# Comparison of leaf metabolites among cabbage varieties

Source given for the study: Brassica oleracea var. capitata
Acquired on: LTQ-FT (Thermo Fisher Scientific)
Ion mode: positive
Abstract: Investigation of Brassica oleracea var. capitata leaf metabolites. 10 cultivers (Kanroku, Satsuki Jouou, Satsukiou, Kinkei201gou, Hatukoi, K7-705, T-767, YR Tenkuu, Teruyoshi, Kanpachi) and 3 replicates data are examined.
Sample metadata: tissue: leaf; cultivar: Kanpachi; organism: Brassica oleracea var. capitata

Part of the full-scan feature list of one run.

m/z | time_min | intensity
224.185 | 21.89 | 1.7e4
540.604 | 21.89 | 1.2e4
381.035 | 21.93 | 2.9e4
382.029 | 21.96 | 2.4e4
834.407 | 21.96 | 8.4e3
378.039 | 22.01 | 4.1e4
199.029 | 22.01 | 1.1e4
540.593 | 22.01 | 7.5e3
609.235 | 22.05 | 7.8e3
239.211 | 22.05 | 7.5e3
266.232 | 22.08 | 4.3e4
818.396 | 22.08 | 5.7e3
143.118 | 22.08 | 5.2e3
610.260 | 22.11 | 2.3e4
1119.767 | 22.15 | 7.4e3
610.296 | 22.18 | 1.2e4
470.108 | 22.23 | 4.4e4
164.018 | 22.23 | 2.0e4
164.019 | 22.23 | 1.7e4
810.954 | 22.23 | 8.6e3
205.046 | 22.26 | 3.4e4
1139.651 | 22.26 | 1.8e4
1123.597 | 22.29 | 1.1e4
142.097 | 22.29 | 1.1e4
223.527 | 22.29 | 9.8e3
611.264 | 22.29 | 6.2e3
382.029 | 22.32 | 1.6e4
320.113 | 22.32 | 1.4e4
551.330 | 22.32 | 5.5e3
266.232 | 22.35 | 4.5e4
726.359 | 22.35 | 1.7e4
610.273 | 22.35 | 1.7e4
223.530 | 22.35 | 9.6e3
249.206 | 22.38 | 1.7e4
324.207 | 22.38 | 1.1e4
834.910 | 22.38 | 8.0e3
283.057 | 22.41 | 2.5e4
224.185 | 22.41 | 1.6e4
1104.704 | 22.41 | 9.4e3
541.281 | 22.47 | 1.8e4
223.533 | 22.50 | 9.4e3
811.877 | 22.50 | 9.3e3
391.284 | 22.50 | 9.3e3
376.042 | 22.53 | 4.1e4
551.852 | 22.57 | 1.6e4
469.347 | 22.57 | 8.5e3
1101.618 | 22.60 | 1.3e4
1146.674 | 22.60 | 6.1e3
811.440 | 22.63 | 6.6e3
308.000 | 22.68 | 1.5e4
469.339 | 22.68 | 6.1e3
498.139 | 22.71 | 1.6e4
493.116 | 22.71 | 1.4e4
381.026 | 22.71 | 5.6e3
495.114 | 22.74 | 2.0e4
377.046 | 22.74 | 7.2e3
551.351 | 22.77 | 2.0e4
249.206 | 22.77 | 1.6e4
198.185 | 22.77 | 1.4e4
199.029 | 22.77 | 1.4e4
1140.655 | 22.77 | 1.3e4
378.039 | 22.80 | 4.0e4
381.035 | 22.80 | 3.1e4
641.270 | 22.80 | 1.4e4
1124.602 | 22.80 | 6.0e3
142.097 | 22.86 | 9.2e3
628.202 | 22.90 | 4.5e4
1495.772 | 22.90 | 1.9e4
649.142 | 22.90 | 1.2e4
376.060 | 22.90 | 9.9e3
351.155 | 22.93 | 4.7e4
683.125 | 22.93 | 3.8e4
962.961 | 22.93 | 3.3e4
500.177 | 22.93 | 3.2e4
635.145 | 22.93 | 3.0e4
611.176 | 22.93 | 2.9e4
681.128 | 22.93 | 2.8e4
223.529 | 22.93 | 1.0e4
633.169 | 22.96 | 3.7e4
914.318 | 22.96 | 2.9e4
914.350 | 22.96 | 2.6e4
716.230 | 22.96 | 1.7e4
914.399 | 22.96 | 1.1e4
643.213 | 22.98 | 4.2e4
411.139 | 22.98 | 3.8e4
355.149 | 22.98 | 3.3e4
394.113 | 22.98 | 2.7e4
224.185 | 22.98 | 1.9e4
324.131 | 22.98 | 1.9e4
249.206 | 22.98 | 1.9e4
541.281 | 22.98 | 1.9e4
321.116 | 22.98 | 1.7e4
660.239 | 23.01 | 3.2e4
320.110 | 23.04 | 2.0e4
266.232 | 23.07 | 4.5e4
320.106 | 23.07 | 1.6e4
236.179 | 23.07 | 1.2e4
377.048 | 23.07 | 6.3e3
378.039 | 23.11 | 3.9e4
494.116 | 23.11 | 2.4e4
380.022 | 23.11 | 2.0e4
195.087 | 23.11 | 1.2e4
199.029 | 23.11 | 1.0e4
1123.598 | 23.11 | 1.0e4
551.853 | 23.15 | 1.2e4
142.097 | 23.15 | 1.1e4
382.029 | 23.18 | 2.1e4
607.264 | 23.18 | 9.5e3
469.353 | 23.21 | 4.5e4
610.274 | 23.21 | 1.4e4
1139.653 | 23.21 | 9.7e3
266.234 | 23.24 | 3.5e4
336.106 | 23.28 | 3.3e4
1102.620 | 23.28 | 1.2e4
1061.334 | 23.31 | 4.4e4
198.185 | 23.31 | 1.4e4
311.088 | 23.35 | 2.5e4
1013.948 | 23.35 | 1.5e4
743.172 | 23.38 | 3.7e4
425.098 | 23.38 | 3.5e4
798.110 | 23.38 | 3.2e4
1005.433 | 23.38 | 3.0e4
353.126 | 23.38 | 2.7e4
408.060 | 23.38 | 2.1e4
711.138 | 23.38 | 1.6e4
1101.763 | 23.38 | 7.6e3
376.021 | 23.38 | 5.7e3
336.100 | 23.41 | 2.0e4
713.135 | 23.41 | 1.7e4
223.527 | 23.41 | 1.2e4
173.074 | 23.41 | 9.0e3
944.381 | 23.44 | 2.4e4
610.295 | 23.48 | 1.1e4
378.039 | 23.54 | 4.0e4
1118.764 | 23.54 | 1.0e4
224.185 | 23.59 | 1.6e4
324.207 | 23.59 | 8.8e3
501.160 | 23.63 | 4.6e4
742.255 | 23.63 | 4.4e4
475.180 | 23.63 | 3.0e4
1495.793 | 23.66 | 1.7e4
610.274 | 23.66 | 1.6e4
199.029 | 23.66 | 1.3e4
493.117 | 23.66 | 1.3e4
612.289 | 23.66 | 1.0e4
1123.598 | 23.66 | 7.6e3
385.160 | 23.70 | 1.4e4
143.118 | 23.70 | 9.3e3
1118.793 | 23.70 | 7.3e3
540.592 | 23.70 | 6.1e3
613.211 | 23.70 | 5.4e3
381.035 | 23.73 | 2.8e4
380.037 | 23.73 | 1.5e4
1140.655 | 23.73 | 1.2e4
309.997 | 23.88 | 1.7e4
610.305 | 23.88 | 7.9e3
294.264 | 23.88 | 4.8e3
266.232 | 23.92 | 4.9e4
382.029 | 23.92 | 2.0e4
1147.758 | 23.92 | 1.3e4
551.852 | 23.99 | 1.8e4
249.206 | 23.99 | 1.8e4
391.284 | 23.99 | 7.4e3
142.097 | 24.04 | 1.2e4
531.170 | 24.07 | 3.0e4
772.266 | 24.07 | 2.9e4
382.029 | 24.07 | 1.9e4
235.183 | 24.11 | 4.3e4
1119.649 | 24.11 | 1.3e4
540.593 | 24.11 | 8.7e3
1121.731 | 24.14 | 1.4e4
469.339 | 24.14 | 8.7e3
377.046 | 24.14 | 6.9e3
198.185 | 24.17 | 1.1e4
1118.763 | 24.17 | 1.0e4
266.227 | 24.17 | 7.9e3
502.080 | 24.21 | 2.1e4
224.185 | 24.21 | 1.7e4
249.206 | 24.26 | 2.0e4
540.604 | 24.26 | 8.5e3
727.363 | 24.26 | 8.1e3
378.017 | 24.26 | 6.3e3
610.295 | 24.33 | 1.3e4
266.230 | 24.33 | 1.2e4
551.852 | 24.33 | 1.2e4
540.928 | 24.36 | 6.2e3
1146.753 | 24.39 | 1.6e4
382.029 | 24.39 | 1.6e4
1119.768 | 24.43 | 7.6e3
207.159 | 24.48 | 7.7e3
607.264 | 24.51 | 1.5e4
811.877 | 24.51 | 8.3e3
457.290 | 24.54 | 2.8e4
641.270 | 24.54 | 1.7e4
224.186 | 24.57 | 1.8e4
1119.643 | 24.57 | 9.5e3
195.088 | 24.57 | 8.5e3
239.212 | 24.57 | 6.9e3
235.174 | 24.60 | 7.4e3
249.206 | 24.63 | 1.8e4
